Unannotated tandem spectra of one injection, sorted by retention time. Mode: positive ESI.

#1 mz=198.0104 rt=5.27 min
{"peaks": [[156.976, 999], [120.963, 661], [174.990, 579], [176.992, 503], [174.997, 466], [174.054, 421], [116.988, 390], [113.949, 383], [139.105, 353], [138.967, 338], [116.936, 330], [141.006, 330], [120.932, 315], [130.899, 300], [80.064, 285], [111.088, 278], [122.961, 278], [142.920, 278], [193.090, 278], [126.980, 270], [140.969, 270], [135.998, 255], [140.987, 248], [158.972, 203], [107.059, 195], [139.973, 90]]}

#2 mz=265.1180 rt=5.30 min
{"peaks": [[201.100, 999], [219.106, 776], [183.083, 661], [237.115, 513], [209.950, 371], [145.956, 351], [194.939, 331], [221.143, 317], [80.038, 304], [181.952, 304], [198.014, 304], [111.000, 297], [161.107, 297], [128.993, 283], [141.127, 270], [144.103, 270], [220.130, 270], [196.767, 263], [144.120, 250], [118.916, 243], [155.073, 243], [236.972, 243], [142.987, 236], [154.994, 236], [189.060, 230], [193.046, 230], [164.119, 216], [88.932, 209]]}

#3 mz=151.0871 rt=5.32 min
{"peaks": [[134.950, 999], [107.082, 819], [110.016, 744], [138.030, 542], [135.113, 510], [97.997, 436], [121.097, 414], [109.093, 393], [143.032, 393]]}

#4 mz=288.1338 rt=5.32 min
{"peaks": [[219.105, 999], [183.083, 817], [234.972, 655], [105.082, 559], [162.020, 559], [145.127, 483], [126.001, 473], [135.987, 462], [201.095, 462], [184.125, 451], [237.124, 440], [238.116, 440], [123.091, 419], [130.974, 419], [233.796, 408], [143.030, 398], [195.045, 398], [196.019, 398], [178.989, 387], [199.099, 387], [265.124, 376], [109.087, 365], [185.117, 365], [198.951, 344], [136.133, 322], [207.147, 311], [163.017, 290], [145.094, 258]]}

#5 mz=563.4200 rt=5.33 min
{"peaks": [[563.421, 999], [362.903, 85], [561.528, 80], [417.181, 75], [428.745, 75], [403.801, 74], [307.679, 69], [111.123, 67], [376.280, 67], [403.013, 67], [506.274, 66], [369.007, 64], [278.954, 63], [337.135, 63], [391.021, 63], [404.741, 63], [503.354, 63], [348.935, 61], [247.147, 60], [488.369, 60], [523.937, 58], [222.036, 56], [335.919, 56], [538.281, 56], [386.840, 55], [446.890, 55], [327.213, 53], [360.934, 52]]}

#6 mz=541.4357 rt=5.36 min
{"peaks": [[117.101, 999], [507.529, 612], [175.137, 537], [284.177, 537], [375.898, 526], [428.898, 526], [288.904, 516], [267.189, 505], [336.923, 462], [428.869, 462], [331.929, 451], [441.362, 451], [150.976, 440], [249.189, 430], [539.343, 430], [395.362, 419], [406.261, 419], [456.336, 419], [97.072, 408], [374.853, 408], [118.960, 398], [377.223, 398], [430.090, 398], [418.911, 376], [498.743, 376], [524.388, 365], [348.296, 344], [394.089, 344]]}

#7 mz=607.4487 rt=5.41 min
{"peaks": [[607.440, 999], [491.365, 460], [531.821, 441], [412.907, 431], [477.432, 431], [255.140, 421], [391.336, 421], [462.321, 421], [210.114, 411], [436.895, 411], [182.032, 401], [346.978, 392], [452.830, 392], [457.889, 392], [496.971, 392], [105.893, 372], [181.107, 372], [429.203, 362], [554.120, 362], [339.170, 333], [396.043, 333], [508.821, 333], [517.284, 333], [528.087, 333], [348.693, 323], [126.073, 313], [561.260, 313], [420.203, 304]]}

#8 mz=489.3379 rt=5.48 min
{"peaks": [[489.338, 999], [428.881, 574], [337.661, 439], [337.409, 378], [311.897, 364], [358.247, 331], [372.873, 297], [387.016, 297], [419.216, 297], [265.121, 290], [251.207, 283], [264.209, 283], [350.908, 283], [374.429, 283], [365.098, 277], [332.916, 263], [319.219, 250], [288.942, 243], [334.254, 243], [391.225, 243], [316.880, 236], [370.971, 236], [470.294, 236], [133.108, 230], [157.092, 230], [233.212, 230], [276.132, 230], [293.197, 230]]}

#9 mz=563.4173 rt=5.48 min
{"peaks": [[563.419, 999], [561.407, 699], [269.151, 420], [56.070, 380], [397.022, 373], [507.291, 346], [107.982, 313], [561.477, 293], [395.038, 280], [425.951, 273], [388.313, 266], [401.233, 266], [459.863, 253], [277.195, 246], [428.807, 233], [474.824, 226], [477.269, 226], [333.105, 220], [428.881, 220], [434.091, 220], [546.360, 220], [351.243, 200], [418.862, 200], [456.850, 200], [560.458, 200], [362.865, 193], [295.204, 180], [366.217, 180]]}

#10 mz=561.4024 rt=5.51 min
{"peaks": [[561.404, 999], [383.835, 589], [104.011, 579], [297.280, 539], [431.230, 509], [336.886, 490], [199.125, 470], [390.057, 470], [389.361, 430], [137.068, 420], [401.377, 410], [140.152, 400], [449.022, 400], [437.232, 390], [461.170, 390], [467.862, 380], [459.027, 370], [238.166, 360], [508.866, 360], [495.295, 350], [515.095, 350], [398.249, 330], [413.316, 330], [546.541, 330], [235.192, 320], [368.866, 320], [467.940, 320], [526.766, 310]]}

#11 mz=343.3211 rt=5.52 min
{"peaks": [[240.249, 999], [183.187, 367], [241.256, 190], [230.956, 158], [110.112, 137], [128.961, 137], [105.081, 134], [95.092, 131], [335.802, 129], [112.057, 118], [240.163, 118], [328.926, 118], [109.110, 115], [179.933, 115], [219.097, 115], [242.260, 115], [299.928, 115], [327.184, 112], [55.943, 110], [314.825, 110], [135.071, 107], [200.109, 107], [210.128, 107], [283.145, 107], [341.286, 104], [224.033, 102], [180.112, 96], [248.969, 94]]}

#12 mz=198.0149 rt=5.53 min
{"peaks": [[156.973, 999], [176.992, 772], [174.982, 718], [175.001, 481], [140.964, 409], [170.109, 409], [122.954, 400], [152.961, 400], [163.982, 400], [116.938, 381], [136.949, 363], [98.071, 345], [138.961, 336], [135.949, 327], [120.959, 272], [132.912, 272], [148.955, 272], [52.059, 263], [139.964, 263], [130.969, 227], [120.978, 218], [157.989, 209], [177.223, 145]]}

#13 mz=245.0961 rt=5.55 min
{"peaks": [[135.065, 999], [127.881, 458], [221.935, 440], [225.902, 440], [119.007, 431], [189.101, 431], [196.929, 422], [179.117, 412], [133.098, 403], [210.079, 403], [110.985, 394], [127.081, 394], [181.131, 394], [214.167, 394], [109.110, 385], [143.008, 385], [187.109, 385], [238.897, 358], [127.953, 348], [167.016, 348], [205.070, 348], [243.214, 348], [129.058, 330], [170.000, 312], [216.899, 293], [176.939, 275], [225.875, 275], [180.056, 266]]}

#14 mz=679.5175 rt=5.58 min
{"peaks": [[679.511, 999], [493.878, 523], [573.668, 448], [267.143, 411], [347.197, 411], [182.952, 392], [283.165, 383], [225.113, 355], [597.120, 355], [338.163, 345], [643.857, 345], [415.382, 336], [429.293, 336], [198.909, 327], [494.998, 327], [601.130, 308], [659.430, 308], [419.229, 299], [437.192, 299], [353.800, 290], [392.021, 290], [472.251, 290], [593.754, 290], [413.033, 280], [457.859, 280], [585.345, 271], [665.742, 243], [521.530, 233]]}

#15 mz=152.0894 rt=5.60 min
{"peaks": [[87.030, 999], [138.031, 668], [114.051, 568], [133.018, 374], [107.039, 367], [128.036, 367], [134.951, 367], [139.033, 323], [124.017, 316], [148.997, 288], [94.902, 273], [125.013, 273], [116.944, 266], [138.080, 244], [96.032, 158], [106.046, 137], [97.068, 108], [106.973, 101]]}

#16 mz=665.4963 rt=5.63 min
{"peaks": [[665.489, 999], [444.445, 465], [195.162, 397], [191.118, 374], [584.786, 351], [269.210, 336], [344.074, 336], [588.291, 328], [517.841, 297], [663.371, 297], [352.865, 290], [427.279, 275], [361.203, 267], [438.239, 267], [508.830, 267], [563.370, 267], [245.813, 259], [663.469, 259], [533.824, 244], [425.188, 236], [528.878, 236], [610.861, 236], [631.317, 236], [646.825, 236], [535.969, 214], [199.125, 206], [264.988, 206], [295.228, 206]]}

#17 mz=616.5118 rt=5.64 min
{"peaks": [[487.287, 999], [425.192, 902], [181.102, 854], [297.263, 790], [329.244, 741], [513.840, 741], [487.336, 725], [117.099, 709], [295.201, 709], [419.265, 693], [175.143, 677], [453.368, 677], [515.868, 677], [518.280, 660], [559.813, 660], [298.245, 628], [544.013, 612], [350.301, 596], [506.843, 596], [507.332, 596], [351.202, 580], [157.137, 564], [353.127, 564], [364.889, 532], [508.889, 532], [251.194, 516], [427.925, 516], [379.290, 500]]}

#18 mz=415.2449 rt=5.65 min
{"peaks": [[133.076, 999], [135.090, 852], [119.091, 798], [276.953, 495], [167.075, 477], [411.154, 467], [262.092, 458], [134.074, 449], [249.119, 431], [153.150, 422], [273.124, 412], [329.074, 412], [117.076, 403], [152.897, 394], [302.921, 394], [223.197, 385], [170.915, 367], [338.196, 367], [374.915, 367], [185.096, 358], [236.969, 358], [109.066, 339], [315.125, 321], [336.897, 321], [399.274, 321], [106.110, 312], [107.094, 312], [401.281, 312]]}

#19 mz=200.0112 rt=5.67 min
{"peaks": [[158.984, 999], [156.984, 875], [174.983, 565], [138.962, 527], [116.938, 457], [137.982, 426], [134.955, 410], [132.968, 403], [176.992, 364], [104.047, 349], [120.963, 341], [159.084, 341], [169.961, 341], [140.966, 333], [116.988, 325], [165.100, 325], [166.967, 294], [128.963, 287], [158.019, 287], [155.125, 279], [114.960, 256], [176.963, 256], [141.944, 240], [192.999, 232], [170.938, 225], [92.054, 178], [157.991, 93], [162.207, 77]]}

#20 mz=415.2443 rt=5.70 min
{"peaks": [[119.094, 999], [133.074, 583], [103.055, 530], [342.043, 442], [255.907, 407], [107.094, 398], [236.047, 389], [135.081, 380], [359.291, 380], [209.094, 371], [134.845, 362], [230.152, 362], [246.985, 362], [269.873, 362], [308.923, 362], [319.066, 354], [105.081, 345], [245.099, 345], [108.067, 336], [242.033, 336], [153.064, 327], [354.909, 327], [403.125, 327], [125.102, 318], [292.941, 318], [306.869, 310], [136.940, 300], [267.140, 300]]}

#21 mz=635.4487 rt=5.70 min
{"peaks": [[635.451, 999], [417.779, 335], [381.208, 321], [490.319, 314], [155.122, 293], [352.009, 293], [618.376, 293], [544.324, 285], [524.621, 278], [445.868, 271], [371.213, 264], [469.284, 264], [466.911, 257], [133.098, 250], [633.371, 235], [441.015, 228], [554.808, 228], [556.742, 228], [479.402, 221], [287.185, 214], [289.180, 214], [437.198, 214], [409.178, 193], [451.801, 193], [437.236, 178], [544.844, 178], [568.858, 178], [275.144, 171]]}

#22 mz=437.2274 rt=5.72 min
{"peaks": [[437.228, 999], [435.272, 266], [393.370, 198], [319.902, 195], [127.045, 187], [233.130, 180], [268.877, 168], [258.291, 165], [277.198, 165], [367.884, 165], [271.108, 161], [368.911, 157], [395.236, 157], [290.924, 153], [323.179, 153], [333.894, 153], [293.858, 150], [305.299, 150], [303.136, 146], [301.143, 142], [119.092, 138], [247.172, 138], [285.114, 138], [350.211, 138], [353.041, 138], [207.081, 135], [316.887, 135], [383.208, 135]]}

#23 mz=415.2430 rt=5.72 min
{"peaks": [[119.096, 999], [120.095, 622], [133.081, 473], [107.096, 464], [389.094, 464], [95.055, 447], [103.071, 447], [85.037, 403], [336.886, 403], [151.118, 394], [179.069, 394], [281.175, 394], [291.186, 394], [185.142, 386], [330.936, 386], [323.154, 368], [329.211, 368], [362.896, 368], [134.081, 359], [99.049, 350], [250.954, 350], [114.110, 342], [252.973, 342], [320.889, 342], [277.132, 333], [290.982, 333], [345.034, 333], [235.146, 324]]}

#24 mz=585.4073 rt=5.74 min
{"peaks": [[423.340, 999], [331.306, 637], [184.086, 596], [317.164, 451], [347.316, 379], [243.000, 362], [447.320, 362], [475.431, 362], [480.976, 362], [422.062, 354], [567.492, 346], [267.176, 338], [465.480, 338], [332.298, 330], [424.343, 330], [350.301, 322], [228.154, 314], [440.392, 314], [485.926, 314], [359.118, 306], [233.203, 298], [251.204, 298], [460.884, 298], [205.175, 290], [374.268, 290], [523.281, 290], [179.157, 282], [396.194, 282]]}

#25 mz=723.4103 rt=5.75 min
{"peaks": [[723.408, 999], [557.099, 802], [287.178, 718], [439.111, 689], [648.461, 633], [129.079, 619], [561.878, 619], [639.203, 619], [518.135, 563], [521.880, 549], [268.228, 535], [310.194, 535], [629.363, 520], [340.212, 506], [518.344, 506], [427.271, 492], [176.080, 478], [331.998, 478], [697.102, 478], [406.883, 464], [519.064, 464], [648.775, 464], [334.250, 450], [721.507, 436], [300.901, 422], [559.535, 408], [704.347, 408], [540.898, 380]]}

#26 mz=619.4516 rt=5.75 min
{"peaks": [[619.455, 999], [275.121, 362], [193.085, 348], [319.177, 348], [121.005, 340], [375.447, 326], [441.316, 319], [391.237, 311], [211.105, 304], [393.836, 290], [251.219, 282], [313.893, 282], [135.062, 261], [209.048, 261], [338.159, 261], [368.854, 261], [442.056, 261], [438.827, 253], [288.948, 246], [405.350, 246], [247.116, 239], [362.051, 232], [557.212, 232], [549.873, 217], [617.342, 217], [349.314, 210], [437.227, 203], [370.902, 195]]}

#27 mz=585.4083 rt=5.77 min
{"peaks": [[423.346, 999], [331.288, 836], [424.347, 510], [349.304, 503], [251.228, 367], [443.929, 347], [159.089, 340], [184.085, 333], [506.843, 326], [341.053, 320], [175.162, 299], [127.047, 292], [263.167, 292], [395.299, 292], [566.449, 279], [423.408, 272], [449.106, 272], [179.162, 265], [388.015, 265], [405.338, 265], [237.150, 258], [241.055, 258], [333.228, 258], [428.894, 251], [266.227, 245], [448.942, 245], [567.416, 245], [583.401, 231]]}

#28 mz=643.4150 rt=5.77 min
{"peaks": [[625.405, 999], [558.363, 430], [641.262, 354], [626.395, 348], [289.002, 335], [520.880, 316], [531.050, 303], [293.786, 278], [626.427, 278], [158.099, 266], [547.794, 266], [135.118, 253], [232.929, 253], [609.219, 253], [225.131, 240], [423.105, 240], [438.219, 240], [47.954, 234], [172.098, 228], [182.099, 221], [405.282, 215], [465.935, 215], [562.822, 215], [496.758, 209], [527.478, 209], [104.112, 202], [381.212, 202], [501.030, 202]]}

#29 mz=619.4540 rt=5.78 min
{"peaks": [[619.452, 999], [423.340, 235], [488.338, 211], [452.326, 199], [109.035, 191], [357.253, 191], [353.186, 183], [145.115, 175], [379.166, 175], [604.384, 162], [285.242, 158], [355.194, 154], [161.107, 150], [349.296, 150], [344.244, 146], [403.213, 146], [490.267, 146], [616.502, 146], [251.144, 142], [444.256, 142], [518.262, 142], [340.271, 138], [407.324, 138], [538.193, 138], [351.237, 134], [482.833, 134], [541.796, 130], [437.223, 126]]}

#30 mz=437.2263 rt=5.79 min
{"peaks": [[437.224, 999], [249.123, 473], [382.402, 420], [349.221, 404], [295.194, 397], [349.344, 374], [215.047, 366], [320.908, 366], [167.083, 359], [303.139, 359], [377.215, 359], [401.907, 359], [408.012, 351], [325.300, 343], [193.104, 336], [197.155, 336], [305.949, 328], [101.064, 320], [318.860, 320], [322.253, 320], [410.843, 320], [227.106, 313], [305.233, 313], [375.891, 313], [243.118, 305], [164.936, 297], [395.936, 297], [276.953, 290]]}

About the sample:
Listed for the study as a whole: Acropora, Porites
Acquired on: maXis
Preparation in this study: Tissue discs extracted in 70% methanol/30% water; Bruker maXis qTOF, water-acetonitrile gradient with 0.1% formic acid, 0.5 ml/min, positive mode data-dependent MS/MS.
Material: coral or algae tissue disc
Transect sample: E
Method: maXis qTOF positive mode
Extract: 70% methanol
Setting: Malden island
Study: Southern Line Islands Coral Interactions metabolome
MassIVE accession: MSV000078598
